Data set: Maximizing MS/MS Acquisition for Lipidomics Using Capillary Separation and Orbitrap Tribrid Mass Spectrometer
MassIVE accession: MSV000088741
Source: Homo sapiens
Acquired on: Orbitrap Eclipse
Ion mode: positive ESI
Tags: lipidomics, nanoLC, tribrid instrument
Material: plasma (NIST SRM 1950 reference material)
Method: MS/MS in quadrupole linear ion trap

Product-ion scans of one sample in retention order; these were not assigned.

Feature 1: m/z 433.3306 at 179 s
```
56.9730|0.495
70.8990|1.000
71.9891|0.287
85.0191|0.957
99.0700|0.311
119.0670|0.728
136.1180|0.506
148.8850|0.476
170.9821|0.366
215.0861|0.403
231.8110|0.362
275.8391|0.606
305.2680|0.372
319.1590|0.736
326.9710|0.467
354.4040|0.593
373.8711|0.259
399.0940|0.430
```

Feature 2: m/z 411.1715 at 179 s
```
121.0081|0.168
125.1501|0.202
191.8750|0.180
197.0541|0.168
207.8520|0.313
226.2630|0.162
230.0501|0.140
231.0650|0.143
271.2350|0.144
273.0930|0.225
290.9390|0.152
313.0351|0.297
326.9820|0.943
327.3191|1.000
337.0640|0.158
366.8871|0.284
369.1170|0.873
393.3010|0.275
```

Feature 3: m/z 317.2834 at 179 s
```
56.9270|0.405
95.0291|1.000
106.9470|0.328
109.1181|0.433
120.8600|0.316
122.9760|0.389
135.1400|0.986
148.8670|0.367
153.1580|0.417
156.9951|0.315
163.1180|0.415
191.1261|0.332
205.0510|0.426
215.1350|0.555
216.2141|0.300
216.9721|0.374
261.0110|0.372
271.2660|0.344
```

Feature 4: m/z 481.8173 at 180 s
```
222.8510|0.186
267.1340|0.293
271.0141|0.189
330.0340|0.171
365.2281|0.175
378.8411|0.183
389.7500|0.396
394.0660|0.142
408.2760|0.477
425.6501|1.000
426.1380|0.481
429.4640|0.167
437.8430|0.153
443.5410|0.328
444.0380|0.268
455.7810|0.144
463.7780|0.229
464.4071|0.172
```

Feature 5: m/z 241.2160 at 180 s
```
54.9691|0.136
56.9581|0.207
68.9770|0.192
83.0370|0.210
84.9710|0.140
85.9231|0.195
92.9910|0.141
95.0410|0.240
104.9571|0.238
109.1240|0.169
111.0940|0.154
122.9421|0.186
156.9320|0.476
158.8901|0.205
197.0180|1.000
212.8790|0.227
215.0071|0.163
222.9630|0.274
```

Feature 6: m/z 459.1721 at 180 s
```
72.9680|0.156
91.0350|0.228
148.9800|0.406
149.9690|0.227
166.9091|0.660
221.0310|0.374
222.1611|0.269
225.0400|1.000
225.7740|0.448
226.0910|0.267
227.1260|0.193
239.1310|0.495
240.1970|0.726
282.0900|0.285
296.0641|0.188
299.0901|0.336
300.0760|0.589
370.2910|0.243
```

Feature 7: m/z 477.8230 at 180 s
```
80.9761|0.311
108.1000|0.338
148.9070|0.713
221.0430|0.542
223.1660|0.646
226.0490|0.467
227.1001|0.623
240.9931|0.467
296.1740|0.420
297.1041|0.333
300.1340|0.756
301.1950|0.290
314.0420|0.272
329.1801|0.325
356.0400|0.409
358.2061|0.689
372.2591|1.000
418.8710|0.302
```

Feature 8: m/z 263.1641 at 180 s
```
57.0250|0.559
69.1001|0.445
95.0660|0.565
107.0500|0.607
109.1130|1.000
112.8931|0.433
121.0950|0.442
123.0010|0.556
135.1351|0.413
144.9931|0.590
149.0240|0.528
161.1851|0.407
163.0551|0.447
171.9520|0.468
216.9250|0.516
217.2711|0.520
219.0900|0.419
245.1420|0.661
```

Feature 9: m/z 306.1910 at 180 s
```
54.9580|0.085
73.0631|0.104
88.1230|0.082
89.0640|0.042
96.9040|0.055
99.0520|1.000
107.0760|0.069
110.9761|0.043
112.0061|0.037
113.0401|0.183
129.0730|0.034
134.0931|0.069
158.9021|0.046
164.0291|0.312
164.9701|0.176
217.7951|0.082
246.8550|0.034
288.0790|0.054
```

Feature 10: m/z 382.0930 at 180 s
```
86.9320|0.077
100.0011|0.054
101.1260|0.127
115.1000|0.122
164.1050|0.117
171.2010|0.054
196.9671|0.365
214.8930|0.138
240.9410|1.000
257.2000|0.050
258.2480|0.123
258.7220|0.178
259.0720|0.279
307.8921|0.069
321.9630|0.057
346.6970|0.051
347.1721|0.073
365.1710|0.105
```

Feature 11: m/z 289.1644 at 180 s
```
54.9621|0.214
56.9940|0.189
64.9710|0.119
69.0551|0.136
71.0750|0.128
83.0540|0.191
84.9920|0.126
99.0370|1.000
121.0050|0.341
123.0300|0.214
125.0400|0.124
135.1360|0.171
147.1661|0.153
148.1220|0.145
187.0660|0.142
214.9870|0.115
229.1550|0.290
271.1441|0.236
```

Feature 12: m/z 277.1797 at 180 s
```
56.9420|0.414
59.9450|1.000
68.9920|0.124
72.9790|0.146
98.9351|0.175
100.0941|0.231
100.9921|0.178
106.8910|0.170
158.0571|0.154
160.0491|0.211
177.9101|0.161
184.1671|0.203
219.1480|0.172
232.8740|0.126
236.1650|0.802
242.0890|0.180
260.0700|0.389
261.0090|0.185
```
